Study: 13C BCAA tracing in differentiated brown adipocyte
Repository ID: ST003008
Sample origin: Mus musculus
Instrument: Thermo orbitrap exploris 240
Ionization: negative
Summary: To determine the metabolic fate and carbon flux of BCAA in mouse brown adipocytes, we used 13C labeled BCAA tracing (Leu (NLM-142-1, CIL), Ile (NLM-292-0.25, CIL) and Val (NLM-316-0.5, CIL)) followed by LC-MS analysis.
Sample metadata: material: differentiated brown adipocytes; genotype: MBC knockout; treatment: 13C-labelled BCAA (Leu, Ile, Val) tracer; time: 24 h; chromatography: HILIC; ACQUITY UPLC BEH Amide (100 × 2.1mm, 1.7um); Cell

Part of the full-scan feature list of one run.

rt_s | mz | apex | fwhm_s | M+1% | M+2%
191 | 254.9487 | 7.2e4 | 12 | - | -
191 | 173.9575 | 6.9e4 | 20 | - | -
191 | 156.0051 | 6.6e4 | 30 | - | -
192 | 97.0659 | 3.6e5 | 7 | - | -
192 | 121.0507 | 2.5e5 | 6 | - | -
192 | 167.8367 | 1.3e5 | 31 | - | -
192 | 204.9245 | 1.2e5 | 13 | - | -
192 | 159.1027 | 8.9e4 | 14 | - | -
193 | 185.0222 | 6.1e5 | 13 | 6 | 33
193 | 181.0718 | 2.0e5 | 6 | - | -
193 | 118.9696 | 1.3e5 | 17 | - | -
193 | 129.0307 | 9.3e4 | 38 | - | -
193 | 198.9078 | 7.0e4 | 7 | - | -
193 | 116.9725 | 3.9e5 | 16 | - | -
193 | 365.0705 | 1.6e5 | 13 | - | -
193 | 177.9056 | 1.4e5 | 5 | - | -
193 | 135.9210 | 1.2e5 | 5 | - | -
193 | 179.9027 | 8.5e4 | 6 | - | -
194 | 121.9441 | 4.1e5 | 6 | - | -
194 | 223.0824 | 4.0e5 | 7 | 13 | -
194 | 304.1127 | 3.7e5 | 6 | 14 | -
194 | 182.9500 | 2.0e5 | 6 | - | -
194 | 176.9811 | 1.7e5 | 7 | - | -
194 | 192.9586 | 1.6e5 | 7 | - | -
194 | 247.0217 | 1.6e5 | 7 | - | -
194 | 173.8857 | 1.3e5 | 5 | - | -
194 | 157.0273 | 1.3e5 | 6 | - | -
194 | 331.1169 | 1.1e5 | 4 | - | -
194 | 371.1110 | 9.7e4 | 15 | - | -
194 | 367.1077 | 8.8e4 | 3 | - | -
194 | 178.9782 | 7.9e4 | 5 | - | -
194 | 246.9136 | 7.7e4 | 3 | - | -
194 | 321.0916 | 7.5e4 | 4 | - | -
194 | 168.8575 | 7.1e4 | 6 | - | -
194 | 195.9454 | 6.7e4 | 5 | - | -
194 | 193.0256 | 6.6e4 | 18 | - | -
195 | 317.1011 | 7.1e5 | 5 | 12 | 30
195 | 226.0125 | 3.6e5 | 11 | - | -
195 | 498.2897 | 3.5e5 | 5 | 32 | -
195 | 150.8867 | 3.2e5 | 5 | - | -
